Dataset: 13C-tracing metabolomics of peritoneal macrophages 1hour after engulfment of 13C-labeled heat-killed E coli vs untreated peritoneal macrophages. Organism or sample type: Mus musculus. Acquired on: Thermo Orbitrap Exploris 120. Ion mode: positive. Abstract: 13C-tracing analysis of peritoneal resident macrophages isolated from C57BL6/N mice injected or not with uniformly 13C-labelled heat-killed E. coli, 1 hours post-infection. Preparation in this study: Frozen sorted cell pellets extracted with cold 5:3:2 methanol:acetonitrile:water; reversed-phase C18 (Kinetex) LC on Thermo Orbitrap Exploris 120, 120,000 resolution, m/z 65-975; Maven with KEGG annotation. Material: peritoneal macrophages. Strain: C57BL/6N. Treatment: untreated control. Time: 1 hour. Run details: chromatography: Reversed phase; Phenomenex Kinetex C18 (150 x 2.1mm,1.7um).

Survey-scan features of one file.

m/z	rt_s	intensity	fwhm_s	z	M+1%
140.068	114	7.9e4	15	-	-
252.157	114	7.4e4	1	-	-
329.194	114	7.2e4	1	-	-
114.558	114	7.0e4	5	-	-
587.356	114	6.4e4	7	-	-
278.610	114	6.1e4	3	-	-
243.196	114	5.9e4	6	-	-
101.509	114	5.7e4	4	-	-
141.959	114	5.0e5	20	-	-
110.521	114	2.3e5	14	-	-
371.240	114	2.3e5	2	-	-
349.258	114	2.3e5	2	-	-
195.993	114	1.7e5	18	-	-
207.159	114	1.2e5	2	-	-
801.977	114	7.2e4	6	2	52
530.324	114	5.7e4	2	-	-
367.209	114	1.1e6	2	1	19
327.217	114	4.6e5	2	1	18
251.161	114	1.3e5	2	-	-
183.138	114	1.0e5	9	-	-
280.655	114	9.6e4	1	-	-
269.139	114	8.5e4	6	-	-
614.348	114	8.1e4	1	-	-
223.130	114	7.1e4	5	-	-
197.117	114	6.5e4	8	-	-
132.035	114	6.4e4	2	-	-
249.110	114	5.7e4	6	-	-
333.425	115	1.2e6	2	-	-
544.338	115	7.0e5	2	1	27
288.641	115	4.6e5	2	2	22
183.078	115	4.6e5	2	-	-
166.213	115	3.8e5	2	-	-
187.729	115	3.8e5	2	-	-
166.714	115	3.2e5	2	-	-
404.236	115	3.2e5	24	-	-
331.418	115	2.6e5	2	-	-
118.528	115	2.5e5	14	-	-
332.421	115	2.5e5	2	-	-
213.185	115	1.9e5	3	-	-
119.014	115	1.3e5	19	-	-
